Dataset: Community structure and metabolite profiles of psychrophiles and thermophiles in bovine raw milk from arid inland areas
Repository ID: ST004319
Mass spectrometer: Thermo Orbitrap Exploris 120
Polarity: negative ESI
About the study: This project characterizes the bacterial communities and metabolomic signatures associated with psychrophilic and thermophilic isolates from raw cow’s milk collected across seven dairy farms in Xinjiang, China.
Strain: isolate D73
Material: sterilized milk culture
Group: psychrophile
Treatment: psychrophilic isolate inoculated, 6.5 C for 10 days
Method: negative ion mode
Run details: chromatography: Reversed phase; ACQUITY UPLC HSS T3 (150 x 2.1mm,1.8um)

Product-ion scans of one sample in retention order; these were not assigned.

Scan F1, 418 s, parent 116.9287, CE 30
mass/charge | Height
99.9259 | 2
116.9288 | 100

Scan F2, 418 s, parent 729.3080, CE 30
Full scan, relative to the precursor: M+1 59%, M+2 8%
mass/charge | Height
152.9960 | 16
177.0924 | 56
279.2334 | 10
281.2491 | 20
309.1139 | 36
311.2960 | 33
427.1554 | 100
428.1591 | 10
551.2090 | 16
682.6355 | 15

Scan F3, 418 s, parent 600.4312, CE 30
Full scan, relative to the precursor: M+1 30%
mass/charge | Height
79.9576 | 1
80.9653 | 2
116.9289 | 1
294.2453 | 2
348.2207 | 1
359.7429 | 1
397.1975 | 1
511.1700 | 1
536.3813 | 1
600.4312 | 100

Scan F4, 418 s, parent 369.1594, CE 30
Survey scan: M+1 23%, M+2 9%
mass/charge | Height
168.9899 | 20
209.0669 | 5
323.1546 | 18
323.3328 | 100
324.3340 | 7

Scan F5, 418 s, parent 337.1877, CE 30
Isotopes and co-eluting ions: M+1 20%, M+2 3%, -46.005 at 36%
mass/charge | Height
50.2592 | 40
105.5008 | 45
182.9747 | 45
291.1832 | 100

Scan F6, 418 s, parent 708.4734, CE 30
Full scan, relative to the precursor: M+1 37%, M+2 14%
mass/charge | Height
152.9955 | 1
241.2175 | 7
242.2212 | 2
255.2335 | 4
256.2360 | 1
388.9677 | 1
541.2538 | 1
583.3012 | 1
665.4623 | 1
708.4741 | 100

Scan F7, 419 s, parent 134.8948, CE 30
mass/charge | Height
134.0477 | 1
134.8661 | 5
134.8950 | 100
134.9161 | 1
134.9217 | 1
134.9396 | 1

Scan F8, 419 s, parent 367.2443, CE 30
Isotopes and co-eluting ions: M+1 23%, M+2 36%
mass/charge | Height
50.9864 | 96
310.9598 | 97
349.1679 | 100

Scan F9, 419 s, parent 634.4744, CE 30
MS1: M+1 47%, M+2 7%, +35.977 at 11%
mass/charge | Height
96.9602 | 1
350.2356 | 1
503.0536 | 3
559.4335 | 1
634.4728 | 100

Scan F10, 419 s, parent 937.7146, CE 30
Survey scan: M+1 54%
mass/charge | Height
116.9287 | 100
180.0181 | 11
239.2047 | 11
279.2326 | 53
281.2477 | 15
526.1876 | 39
541.2139 | 39
612.2209 | 14

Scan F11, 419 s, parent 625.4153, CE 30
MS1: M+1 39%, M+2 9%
mass/charge | Height
567.2499 | 1
625.4151 | 100

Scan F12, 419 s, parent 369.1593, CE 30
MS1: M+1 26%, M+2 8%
mass/charge | Height
71.0113 | 9
251.2965 | 7
323.3330 | 100
324.3332 | 16

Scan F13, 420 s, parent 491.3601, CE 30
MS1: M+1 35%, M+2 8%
mass/charge | Height
433.2639 | 100
434.2651 | 13

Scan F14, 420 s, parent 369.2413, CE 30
mass/charge | Height
61.9932 | 7
168.9899 | 22
209.0687 | 8
252.1727 | 8
323.1547 | 20
323.3326 | 100
324.3331 | 10

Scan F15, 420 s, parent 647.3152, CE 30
mass/charge | Height
78.9593 | 12
152.9961 | 28
255.2332 | 100
346.9211 | 12
388.9677 | 19
391.2275 | 8
469.2102 | 28
583.3003 | 17
628.5256 | 34
629.5243 | 14

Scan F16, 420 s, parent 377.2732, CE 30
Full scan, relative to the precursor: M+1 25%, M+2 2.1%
mass/charge | Height
52.2298 | 100
53.7807 | 78
55.5202 | 78
62.7317 | 77
78.4729 | 75
96.2726 | 81
114.6069 | 79
170.7928 | 86
205.4586 | 98
287.6232 | 83

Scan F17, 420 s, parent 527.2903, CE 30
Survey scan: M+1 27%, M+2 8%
mass/charge | Height
116.9288 | 15
391.1695 | 4
391.2346 | 100
392.2357 | 13
393.2349 | 6
394.2332 | 7
465.2545 | 4
481.2890 | 6

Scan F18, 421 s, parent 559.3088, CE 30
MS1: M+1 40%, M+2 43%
mass/charge | Height
61.9884 | 6
80.9656 | 8
96.9604 | 10
116.9292 | 8
175.0414 | 8
227.2019 | 50
391.2347 | 100
392.2365 | 11
523.3395 | 7
559.3077 | 7

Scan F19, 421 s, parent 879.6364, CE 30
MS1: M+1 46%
mass/charge | Height
99.9260 | 6
116.9288 | 66
117.9294 | 13
277.2180 | 5
281.2473 | 7
283.2622 | 7
355.3216 | 21
700.5515 | 6
747.4557 | 100
748.4567 | 32

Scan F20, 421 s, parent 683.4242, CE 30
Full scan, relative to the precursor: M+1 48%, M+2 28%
mass/charge | Height
383.3534 | 5
505.3209 | 100
506.3230 | 15

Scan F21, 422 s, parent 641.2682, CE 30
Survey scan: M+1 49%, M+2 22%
mass/charge | Height
96.9604 | 8
116.9287 | 100
117.9290 | 6
463.2730 | 55
464.2791 | 6
470.2156 | 6
471.2185 | 5
505.3216 | 40
506.3220 | 8
508.3239 | 7

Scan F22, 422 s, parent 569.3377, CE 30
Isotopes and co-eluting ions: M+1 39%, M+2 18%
mass/charge | Height
391.2348 | 59
392.2368 | 100
393.2342 | 79
394.2382 | 7
507.3228 | 6
525.3323 | 6

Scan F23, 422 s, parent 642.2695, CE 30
mass/charge | Height
96.9603 | 64
116.9287 | 100
117.9289 | 15
463.2743 | 55
464.2760 | 23
505.3236 | 38
506.3226 | 22
511.1685 | 55
596.5601 | 5
597.4581 | 5

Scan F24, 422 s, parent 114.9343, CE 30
mass/charge | Height
97.9315 | 2
114.9343 | 100

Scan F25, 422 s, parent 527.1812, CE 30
mass/charge | Height
116.9287 | 15
391.2348 | 100
392.2370 | 13
393.2356 | 6
394.2362 | 9
465.2537 | 4
481.2858 | 7

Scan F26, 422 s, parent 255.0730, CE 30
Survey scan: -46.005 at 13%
mass/charge | Height
108.0562 | 100
123.9202 | 92
137.0138 | 93

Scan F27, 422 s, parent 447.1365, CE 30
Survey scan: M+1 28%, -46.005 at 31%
mass/charge | Height
223.0294 | 8
225.0080 | 91
226.0095 | 5
243.8629 | 4
269.0344 | 100
270.0363 | 8

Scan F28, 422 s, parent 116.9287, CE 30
mass/charge | Height
99.9260 | 2
116.9288 | 100

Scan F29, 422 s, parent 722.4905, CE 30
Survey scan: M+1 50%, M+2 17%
mass/charge | Height
116.9289 | 1
152.9960 | 2
241.2174 | 4
242.2204 | 1
255.2332 | 2
269.2487 | 1
277.2178 | 2
279.2332 | 9
280.2358 | 1
722.4892 | 100

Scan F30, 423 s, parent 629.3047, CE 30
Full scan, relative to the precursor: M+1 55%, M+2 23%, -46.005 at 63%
mass/charge | Height
70.0545 | 5
96.9603 | 6
297.2438 | 8
461.0985 | 46
462.0990 | 9
583.2988 | 100
584.3005 | 21

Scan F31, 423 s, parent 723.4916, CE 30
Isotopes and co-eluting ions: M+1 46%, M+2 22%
mass/charge | Height
96.9604 | 2
116.9287 | 1
152.9960 | 4
241.2185 | 1
242.2206 | 1
277.2180 | 2
279.2333 | 23
280.2363 | 4
281.2482 | 2
723.4927 | 100

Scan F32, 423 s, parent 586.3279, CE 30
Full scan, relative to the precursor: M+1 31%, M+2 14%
mass/charge | Height
61.9884 | 100
80.9653 | 6
159.0848 | 13
255.2329 | 19
305.1768 | 6
321.1076 | 4
419.0521 | 14
461.0997 | 9
541.2537 | 21

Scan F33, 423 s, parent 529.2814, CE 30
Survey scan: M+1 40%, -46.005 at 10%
mass/charge | Height
116.9290 | 11
123.1015 | 6
228.8729 | 5
242.8380 | 9
391.2325 | 32
392.2368 | 62
393.2336 | 39
511.1693 | 100
512.1699 | 17

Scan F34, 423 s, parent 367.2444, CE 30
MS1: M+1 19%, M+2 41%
mass/charge | Height
51.0277 | 99
86.0616 | 95
210.8864 | 100

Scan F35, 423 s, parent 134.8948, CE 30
mass/charge | Height
134.8677 | 5
134.8949 | 100

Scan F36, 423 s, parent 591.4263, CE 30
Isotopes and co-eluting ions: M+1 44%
mass/charge | Height
80.9654 | 6
96.9602 | 5
257.2125 | 100
258.2157 | 7
333.2110 | 31

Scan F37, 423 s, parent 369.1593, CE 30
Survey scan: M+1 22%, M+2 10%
mass/charge | Height
60.0916 | 9
163.1129 | 66
193.1234 | 40
323.3320 | 100
324.3369 | 33
337.2172 | 11

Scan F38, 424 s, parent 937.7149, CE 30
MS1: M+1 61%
mass/charge | Height
100.9339 | 17
116.9288 | 100
279.2337 | 42
281.2492 | 12
526.1855 | 19
540.1963 | 15
541.2110 | 39
612.2206 | 13
613.2360 | 11
825.1070 | 11

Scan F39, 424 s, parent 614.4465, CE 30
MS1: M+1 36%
mass/charge | Height
80.9654 | 1
281.2509 | 1
283.2646 | 4
294.2439 | 2
348.2224 | 1
381.2084 | 1
409.2004 | 2
410.2060 | 2
568.5147 | 1
614.4480 | 100

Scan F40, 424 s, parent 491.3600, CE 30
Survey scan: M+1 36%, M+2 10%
mass/charge | Height
433.2637 | 100
434.2667 | 12

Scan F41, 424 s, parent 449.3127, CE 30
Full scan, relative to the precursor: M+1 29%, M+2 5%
mass/charge | Height
151.1665 | 12
170.0499 | 11
225.0074 | 77
226.0095 | 41
227.0053 | 100
271.0324 | 18
291.0742 | 9
327.8030 | 9
391.2170 | 29

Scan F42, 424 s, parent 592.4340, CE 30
mass/charge | Height
80.9653 | 7
96.9602 | 7
257.2125 | 100
258.2159 | 48
333.2111 | 28
334.2141 | 18

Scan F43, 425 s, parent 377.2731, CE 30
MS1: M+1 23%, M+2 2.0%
mass/charge | Height
69.9074 | 76
79.3475 | 76
85.4295 | 100
117.6353 | 83
291.2776 | 74

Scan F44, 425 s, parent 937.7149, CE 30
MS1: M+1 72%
mass/charge | Height
100.7486 | 9
116.8246 | 9
116.9286 | 100
127.5979 | 9
137.2321 | 8
142.6687 | 8
279.2339 | 15
413.5591 | 10
505.3240 | 12

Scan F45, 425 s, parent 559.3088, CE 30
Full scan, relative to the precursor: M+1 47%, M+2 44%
mass/charge | Height
66.9670 | 21
227.2025 | 47
318.7331 | 19
391.2346 | 100

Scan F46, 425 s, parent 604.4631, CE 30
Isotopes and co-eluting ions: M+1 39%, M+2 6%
mass/charge | Height
350.2382 | 1
604.4609 | 100

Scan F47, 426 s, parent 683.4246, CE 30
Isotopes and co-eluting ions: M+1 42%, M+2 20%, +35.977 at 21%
mass/charge | Height
383.3548 | 4
505.3211 | 100
506.3228 | 16

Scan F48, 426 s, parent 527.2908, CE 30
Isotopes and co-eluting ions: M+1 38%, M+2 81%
mass/charge | Height
116.9288 | 14
391.2347 | 100
392.2381 | 15
393.2366 | 6
394.2372 | 7
481.2854 | 6

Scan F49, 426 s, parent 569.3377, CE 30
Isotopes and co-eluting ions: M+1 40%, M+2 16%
mass/charge | Height
391.2346 | 100
392.2370 | 11
523.3325 | 4

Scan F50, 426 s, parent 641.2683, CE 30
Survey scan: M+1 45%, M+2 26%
mass/charge | Height
116.9287 | 100
117.9293 | 5
374.2380 | 5
463.2746 | 49
470.2138 | 4
471.2113 | 6
505.3210 | 41
506.3231 | 6
508.3246 | 6

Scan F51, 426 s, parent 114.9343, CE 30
mass/charge | Height
97.9315 | 2
114.9343 | 100

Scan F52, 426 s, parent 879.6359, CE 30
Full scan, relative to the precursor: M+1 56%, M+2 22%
mass/charge | Height
99.9260 | 7
116.9288 | 88
117.9290 | 15
118.9265 | 10
279.2340 | 6
295.7248 | 5
355.3213 | 13
747.3022 | 8
747.4576 | 100
748.4590 | 30

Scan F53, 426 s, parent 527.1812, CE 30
mass/charge | Height
116.9287 | 16
391.2349 | 100
392.2361 | 14
393.2369 | 7
394.2366 | 7
465.2557 | 4
481.2857 | 7

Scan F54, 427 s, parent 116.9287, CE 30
mass/charge | Height
99.9259 | 2
116.9288 | 100

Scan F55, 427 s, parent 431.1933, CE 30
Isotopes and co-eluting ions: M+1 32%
mass/charge | Height
76.0319 | 3
162.9163 | 14
177.9038 | 10
178.9113 | 30
413.1855 | 16
431.1930 | 100

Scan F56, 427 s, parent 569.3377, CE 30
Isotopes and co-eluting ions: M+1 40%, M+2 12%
mass/charge | Height
391.2347 | 63
392.2368 | 100
393.2346 | 83
394.2361 | 7
507.3225 | 4
525.3322 | 6

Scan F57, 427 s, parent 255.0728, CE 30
mass/charge | Height
62.6065 | 100

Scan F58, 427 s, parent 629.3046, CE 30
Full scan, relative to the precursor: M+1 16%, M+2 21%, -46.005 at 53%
mass/charge | Height
70.0546 | 10
96.9603 | 12
461.0986 | 42
462.0993 | 8
575.1849 | 4
583.2991 | 100
584.3010 | 18

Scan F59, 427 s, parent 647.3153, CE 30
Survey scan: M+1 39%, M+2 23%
mass/charge | Height
78.9590 | 13
152.9964 | 31
255.2334 | 100
346.9201 | 12
388.9685 | 19
391.2281 | 9
469.2131 | 40
583.2991 | 21
628.5233 | 41
629.5253 | 19

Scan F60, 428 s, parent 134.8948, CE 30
mass/charge | Height
134.8661 | 5
134.8950 | 100
134.9159 | 1
134.9219 | 1
134.9398 | 1

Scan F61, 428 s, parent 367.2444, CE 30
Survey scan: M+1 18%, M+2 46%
mass/charge | Height
65.0654 | 98
101.9935 | 100
138.8418 | 95
324.7046 | 92

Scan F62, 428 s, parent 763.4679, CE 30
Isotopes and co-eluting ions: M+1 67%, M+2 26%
mass/charge | Height
96.9604 | 5
96.9698 | 5
116.9288 | 100
255.2336 | 12
269.2491 | 6
585.3040 | 9
627.5215 | 43
628.5267 | 5
630.5270 | 6
699.3849 | 6

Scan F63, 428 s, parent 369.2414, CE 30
mass/charge | Height
118.9926 | 4
163.1131 | 37
168.9895 | 27
193.1237 | 28
209.0674 | 6
323.1540 | 16
323.3327 | 100
324.3373 | 5
337.2162 | 10

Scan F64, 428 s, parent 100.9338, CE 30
mass/charge | Height
57.0348 | 1
73.0297 | 2
100.9338 | 100

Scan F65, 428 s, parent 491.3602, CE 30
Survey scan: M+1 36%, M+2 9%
mass/charge | Height
433.2636 | 100
434.2657 | 13

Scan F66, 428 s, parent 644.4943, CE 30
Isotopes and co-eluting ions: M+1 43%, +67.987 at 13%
mass/charge | Height
96.9603 | 6
116.9289 | 1
255.2335 | 1
311.2955 | 1
312.2981 | 1
511.1689 | 2
512.1697 | 7
513.1689 | 2
627.5220 | 6
644.4929 | 100

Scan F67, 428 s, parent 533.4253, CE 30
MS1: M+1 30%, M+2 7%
mass/charge | Height
96.9602 | 7
108.8763 | 1
124.8772 | 1
201.0404 | 2
286.0783 | 1
370.3819 | 1
533.4254 | 100

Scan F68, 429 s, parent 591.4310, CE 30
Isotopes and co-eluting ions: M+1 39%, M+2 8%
mass/charge | Height
257.2124 | 100
258.2159 | 6
333.2110 | 16

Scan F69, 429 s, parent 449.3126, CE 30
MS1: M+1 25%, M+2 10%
mass/charge | Height
71.9436 | 10
75.0480 | 10
75.0532 | 9
99.9364 | 9
227.0058 | 17
271.0339 | 28
391.2183 | 100

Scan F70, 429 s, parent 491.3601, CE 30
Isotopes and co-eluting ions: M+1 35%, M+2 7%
mass/charge | Height
92.0450 | 5
166.2082 | 5
422.9490 | 5
434.2669 | 40
435.2636 | 100
436.2666 | 5

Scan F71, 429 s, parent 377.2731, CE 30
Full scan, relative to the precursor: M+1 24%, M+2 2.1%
mass/charge | Height
55.5735 | 96
57.6222 | 84
91.4889 | 79
286.6649 | 90
331.2659 | 100

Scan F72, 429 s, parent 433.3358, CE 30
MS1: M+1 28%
mass/charge | Height
62.0306 | 1
96.9604 | 3
433.3362 | 100

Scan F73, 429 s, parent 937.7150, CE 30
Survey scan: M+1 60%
mass/charge | Height
100.9340 | 12
116.9289 | 100
255.2329 | 10
269.2509 | 11
279.2334 | 29
280.2373 | 10
281.2501 | 10
526.1879 | 20
540.2034 | 14
541.2098 | 33

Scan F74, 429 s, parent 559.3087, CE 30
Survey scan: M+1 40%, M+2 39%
mass/charge | Height
105.0499 | 19
116.8475 | 16
116.9283 | 19
199.1841 | 17
212.9511 | 17
222.8294 | 17
227.2017 | 62
391.2366 | 100

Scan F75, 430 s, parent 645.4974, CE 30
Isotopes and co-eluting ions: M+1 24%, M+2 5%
mass/charge | Height
96.9603 | 14
152.9963 | 1
255.2349 | 1
391.2304 | 1
511.1660 | 1
512.1735 | 1
513.1672 | 4
627.5221 | 16
628.5269 | 3
645.4984 | 100

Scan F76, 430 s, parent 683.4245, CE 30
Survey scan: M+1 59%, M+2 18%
mass/charge | Height
383.3536 | 4
505.3211 | 100
506.3233 | 15

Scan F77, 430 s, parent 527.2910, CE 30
mass/charge | Height
116.9287 | 21
391.1686 | 4
391.2348 | 100
392.2361 | 17
393.2372 | 6
394.2379 | 7
465.2534 | 4
481.2852 | 6

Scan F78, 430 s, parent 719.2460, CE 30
mass/charge | Height
116.9287 | 100
152.9960 | 8
227.2018 | 9
241.2175 | 13
253.2178 | 70
254.2208 | 8
255.2334 | 36
267.2339 | 11
281.2496 | 9
628.5217 | 6

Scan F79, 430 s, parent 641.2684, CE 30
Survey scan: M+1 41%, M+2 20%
mass/charge | Height
116.9287 | 100
463.2742 | 38
470.2153 | 5
505.3211 | 31
506.3251 | 5
508.3258 | 5

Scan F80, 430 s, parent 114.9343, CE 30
mass/charge | Height
97.9315 | 2
114.9343 | 100

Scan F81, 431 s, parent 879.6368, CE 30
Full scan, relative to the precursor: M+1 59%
mass/charge | Height
99.9261 | 6
116.9288 | 88
117.9288 | 22
200.8613 | 6
355.3220 | 13
469.2111 | 7
583.3033 | 10
747.4565 | 100
748.4586 | 28
879.6304 | 19

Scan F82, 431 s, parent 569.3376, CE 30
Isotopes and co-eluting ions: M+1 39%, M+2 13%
mass/charge | Height
391.2349 | 58
392.2371 | 100
393.2347 | 81
394.2372 | 6
507.3245 | 4
525.3303 | 6

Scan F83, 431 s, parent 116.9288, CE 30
mass/charge | Height
99.9260 | 2
116.9288 | 100

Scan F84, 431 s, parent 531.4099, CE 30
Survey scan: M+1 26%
mass/charge | Height
59.0466 | 4
96.9603 | 2
200.8598 | 1
244.8307 | 8
245.8321 | 1
259.8182 | 3
260.8253 | 3
495.0908 | 1
513.1690 | 2
531.4098 | 100

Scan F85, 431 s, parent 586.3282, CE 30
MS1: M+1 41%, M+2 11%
mass/charge | Height
61.9885 | 100
80.9652 | 18
159.0857 | 7
253.2172 | 6
255.2343 | 19
419.0543 | 6
504.4798 | 5
541.2521 | 24

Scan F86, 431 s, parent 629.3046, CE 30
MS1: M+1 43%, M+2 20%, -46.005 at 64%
mass/charge | Height
461.0981 | 47
462.1002 | 9
583.2989 | 100
584.3011 | 18

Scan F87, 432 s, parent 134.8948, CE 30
mass/charge | Height
134.8661 | 4
134.8949 | 100
134.9163 | 1
134.9216 | 1
134.9395 | 1

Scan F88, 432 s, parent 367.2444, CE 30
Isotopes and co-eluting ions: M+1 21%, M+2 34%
mass/charge | Height
78.5832 | 91
89.3441 | 99
92.8527 | 94
187.4008 | 91
241.7587 | 99
270.3160 | 100

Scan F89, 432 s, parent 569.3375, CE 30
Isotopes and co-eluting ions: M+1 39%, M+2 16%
mass/charge | Height
391.2348 | 57
392.2370 | 100
393.2347 | 77
394.2373 | 5
507.3221 | 4
525.3311 | 8

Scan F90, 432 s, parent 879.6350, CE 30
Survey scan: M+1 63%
mass/charge | Height
116.9289 | 81
117.9291 | 19
118.9271 | 6
200.8601 | 5
355.3226 | 13
391.2343 | 6
701.5552 | 5
747.4555 | 100
748.4586 | 27
861.5414 | 5

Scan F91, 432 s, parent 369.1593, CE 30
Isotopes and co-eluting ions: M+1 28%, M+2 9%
mass/charge | Height
116.8407 | 6
168.9898 | 36
209.0646 | 7
217.2513 | 6
323.1560 | 17
323.3328 | 100
324.3316 | 7

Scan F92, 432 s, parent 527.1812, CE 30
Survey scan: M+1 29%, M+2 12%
mass/charge | Height
116.9288 | 18
391.2348 | 100
392.2356 | 13
393.2369 | 8
394.2341 | 8
465.2558 | 5
481.2869 | 4

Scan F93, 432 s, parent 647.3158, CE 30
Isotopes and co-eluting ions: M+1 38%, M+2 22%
mass/charge | Height
78.9592 | 10
152.9959 | 34
255.2332 | 100
346.9205 | 10
388.9679 | 19
391.2248 | 9
469.2125 | 42
583.2972 | 23
628.5247 | 46
629.5237 | 25

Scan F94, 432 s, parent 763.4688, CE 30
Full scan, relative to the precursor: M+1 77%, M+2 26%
mass/charge | Height
116.9287 | 100
117.9291 | 4
255.2332 | 8
269.2491 | 6
554.5149 | 5
584.2997 | 4
585.2994 | 9
627.5223 | 33
628.5226 | 7
630.5276 | 6

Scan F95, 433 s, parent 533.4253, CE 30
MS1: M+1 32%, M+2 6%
mass/charge | Height
96.9600 | 2
201.0405 | 1
533.4249 | 100

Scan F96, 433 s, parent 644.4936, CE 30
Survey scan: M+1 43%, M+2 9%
mass/charge | Height
96.9603 | 7
116.9290 | 2
311.2943 | 1
317.2163 | 4
511.1700 | 3
512.1689 | 7
513.1700 | 2
584.4359 | 2
627.5220 | 5
644.4929 | 100

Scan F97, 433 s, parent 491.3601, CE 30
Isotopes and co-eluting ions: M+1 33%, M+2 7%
mass/charge | Height
433.2638 | 100
434.2659 | 13

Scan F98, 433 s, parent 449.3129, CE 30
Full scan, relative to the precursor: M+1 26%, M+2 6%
mass/charge | Height
59.0578 | 6
84.0460 | 8
149.0047 | 7
223.0301 | 7
241.0285 | 7
267.2722 | 8
271.0321 | 14
391.2157 | 100
392.2205 | 12

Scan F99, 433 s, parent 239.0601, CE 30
mass/charge | Height
91.0221 | 6
223.0287 | 100
224.0291 | 7

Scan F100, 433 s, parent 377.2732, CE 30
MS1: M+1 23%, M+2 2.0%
mass/charge | Height
60.9540 | 95
84.2673 | 100
127.3776 | 88
135.2582 | 94
209.3917 | 88
